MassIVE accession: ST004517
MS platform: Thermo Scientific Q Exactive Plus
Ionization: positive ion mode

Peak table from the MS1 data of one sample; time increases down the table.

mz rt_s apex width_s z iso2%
274.1029 76 7.9e5 3 - -
212.0917 76 7.8e5 2 - -
176.0554 76 7.8e5 3 - -
454.2026 76 7.7e5 2 - -
198.0760 76 7.7e5 2 - -
197.0920 76 7.7e5 4 - -
241.1287 76 7.7e5 2 - -
114.0549 76 7.6e5 5 - -
199.1076 76 7.5e5 3 - -
266.1235 76 7.4e5 3 - -
236.1126 76 7.2e5 3 - -
199.1188 76 7.0e5 2 - -
262.1287 76 7.0e5 2 - -
273.1442 76 7.0e5 2 - -
255.1340 76 6.9e5 4 - -
107.0702 76 6.9e5 3 - -
212.1029 76 6.9e5 4 - -
129.0181 76 6.9e5 2 - -
262.1394 76 6.8e5 2 - -
254.1248 76 6.7e5 3 - -
158.0812 76 6.7e5 4 - -
144.0655 76 6.6e5 5 - -
226.0711 76 6.3e5 2 - -
201.1233 76 6.3e5 2 - -
206.0659 76 6.3e5 5 - -
315.1549 76 6.2e5 2 - -
341.1810 76 6.2e5 2 - -
144.1018 76 6.0e5 3 - -
106.0488 76 6.0e5 3 - -
241.1182 76 6.0e5 2 - -
285.1445 76 5.9e5 2 - -
196.0602 76 5.9e5 2 - -
246.1270 76 5.8e5 2 - -
347.2176 76 5.8e5 2 - -
224.1030 76 5.8e5 2 - -
103.0389 76 5.8e5 5 - -
155.0813 76 5.7e5 3 - -
290.1344 76 5.7e5 2 - -
148.0967 76 5.5e5 3 - -
201.0867 76 5.4e5 2 - -
398.1657 76 5.4e5 3 - -
138.0547 76 5.4e5 4 - -
239.1388 76 5.3e5 2 - -
252.1707 76 5.3e5 2 - -
111.0440 76 5.2e5 3 - -
302.1345 76 5.2e5 3 - -
95.0603 76 5.0e5 5 - -
222.1125 76 5.0e5 3 - -
171.0764 76 4.9e5 3 - -
168.0656 76 4.9e5 3 - -
237.1231 76 4.9e5 3 - -
259.0923 76 4.9e5 2 - -
156.0655 76 4.8e5 3 - -
307.1497 76 4.8e5 2 - -
88.0393 76 4.8e5 4 - -
276.1190 76 4.5e5 3 - -
176.1028 76 4.5e5 3 - -
290.1232 76 4.5e5 2 - -
328.1139 76 4.5e5 3 - -
296.1351 76 4.3e5 2 - -
188.0553 76 4.3e5 3 - -
205.0707 76 4.3e5 3 - -
213.1232 77 2.8e6 12 - -
188.1154 77 1.9e6 4 - -
210.0607 77 1.4e6 3 - -
245.0769 77 1.4e6 3 - -
158.0449 77 5.9e5 3 - -
156.0768 77 5.6e5 4 - -
255.1451 77 5.6e5 4 - -
349.1603 77 5.0e5 3 - -
256.0815 77 4.5e5 3 - -
291.1549 77 4.4e5 3 - -
172.0604 79 8.6e5 6 - -
260.1605 79 7.8e5 4 - -
200.1028 79 5.0e5 5 - -
371.1446 80 1.6e6 4 1 -
318.1195 80 8.4e5 5 - -
115.0501 81 1.4e6 5 - -
385.1602 81 8.4e5 6 - -
225.0870 81 4.6e5 5 - -
91.0542 82 3.1e6 5 1 -
95.0491 82 2.1e6 5 - -
363.1548 82 1.8e6 4 1 -
233.1496 82 1.5e6 5 1 -
268.1039 82 7.2e5 5 - -
240.1804 82 6.1e5 10 - -
107.0489 82 5.3e5 7 - -
103.0541 82 4.7e5 20 - -
183.0779 82 4.7e5 5 - -
205.1183 82 3.8e6 5 1 -
98.5120 82 2.0e6 14 - -
256.1654 83 6.2e5 5 - -
272.1239 83 4.3e5 5 1 -
176.0917 84 8.9e5 5 - -
240.0865 85 6.7e5 5 - -
142.1227 85 5.3e5 5 - -
232.1291 85 6.5e5 5 - -
240.1454 85 6.0e5 5 - -
259.1287 86 4.7e5 8 - -
262.0377 87 7.4e5 5 - -
246.1447 87 6.4e5 5 - -
276.1076 88 4.3e6 5 1 -
226.1549 88 1.3e6 5 - -
316.1013 88 6.8e5 5 - -
317.1704 88 4.4e5 5 - -
284.0987 89 2.0e6 5 1 -
425.2125 89 1.4e6 4 1 -
213.9795 89 8.9e5 8 - -
94.0651 89 8.0e5 5 - -
407.9981 89 6.0e5 5 - -
335.1810 89 5.2e5 5 - -
117.0545 89 4.7e5 7 - -
113.0344 90 1.9e6 7 - -
269.0878 90 1.3e6 5 - -
129.1021 90 1.1e6 5 - -
191.1024 90 7.6e5 5 - -
132.0658 90 4.7e5 5 - -
137.0457 91 3.7e6 5 - -
121.0647 91 2.4e6 6 1 -
138.0913 91 6.9e5 5 - -
151.0614 93 1.3e6 5 - -
88.0757 94 2.1e6 19 - -
98.5120 94 2.1e6 8 - -
315.1773 94 2.1e6 6 1 -
247.1288 95 4.2e6 6 1 -
229.1183 95 1.9e6 6 1 -
212.1028 95 9.1e5 10 - -
294.1545 96 2.0e6 15 1 -
217.1547 96 1.2e6 6 1 -
230.1135 96 8.4e5 7 - -
230.1023 96 8.0e5 19 - -
160.0968 97 3.7e6 8 1 -
133.0992 97 1.5e6 8 1 -
207.0797 97 8.0e5 6 - -
156.1132 97 5.4e5 6 - -
216.0867 97 5.1e5 10 - -
88.0757 98 2.6e6 4 - -
261.1444 98 1.5e6 7 1 -
220.1180 98 7.2e5 53 1 -
142.0862 98 6.7e5 8 - -
257.1131 99 4.1e6 8 1 -
268.1039 99 3.4e6 6 1 2
132.1076 99 2.5e6 5 - -
132.1093 99 9.0e5 9 - -
127.0501 99 1.6e6 7 1 -
187.1553 102 7.4e5 7 - -
240.1806 103 8.4e5 23 1 -
182.0673 104 1.7e6 6 1 -
253.0931 104 6.8e5 9 - -
184.0605 105 1.4e6 7 1 -
203.1391 105 1.1e6 6 1 -
215.1392 105 7.0e5 8 1 -
186.0762 109 9.8e5 6 1 -
221.0923 109 4.6e5 6 1 -
168.1232 109 1.5e6 7 1 -
89.0598 109 5.5e5 21 - -
196.1544 110 3.7e6 8 1 -
210.1337 112 6.6e5 6 1 -
299.1238 112 4.9e5 8 1 -
434.1889 113 2.8e6 7 1 7
255.1585 115 6.0e5 7 - -
159.0765 117 5.5e5 6 - -
89.0791 124 2.6e6 13 1 -
205.1078 125 7.1e5 7 2 -
245.1610 127 4.6e5 8 1 -
114.0914 128 4.4e6 39 - -
100.0757 132 4.3e6 4 - -
101.0597 133 2.4e6 9 1 -
190.1074 134 4.9e5 7 1 -
173.1286 139 7.4e5 8 1 -
100.0720 145 6.4e5 5 - -
167.0565 145 1.2e6 12 1 -
100.0725 148 7.1e5 8 - -
132.1018 149 1.6e6 6 - -
103.0542 149 2.5e6 6 - -
285.1443 152 1.1e6 12 1 -
100.0782 154 1.0e6 9 - -
113.9637 155 1.5e6 38 1 -
120.0759 155 5.7e5 11 - -
199.1439 156 2.6e6 9 1 -
101.0727 156 5.8e5 15 - -
168.0291 156 4.8e5 7 - -
127.0501 157 2.8e6 10 1 -
145.1335 157 8.6e5 20 - -
100.1117 158 4.7e5 8 - -
158.9615 159 1.3e6 212 - -
91.0541 161 1.1e6 12 - -
93.0698 161 4.3e5 5 - -
107.0491 161 1.7e6 11 1 -
149.0598 161 1.6e6 9 1 -
167.0836 161 9.1e5 8 - -
331.1650 161 6.7e5 6 1 -
328.1390 161 5.3e5 16 1 -
131.0491 162 2.6e6 8 1 -
166.0801 162 1.9e6 6 - -
166.0936 162 1.6e6 9 - -
120.0852 162 8.0e5 8 - -
120.0770 162 7.9e5 3 - -
166.0957 162 7.9e5 7 - -
98.5121 163 2.8e6 378 - -
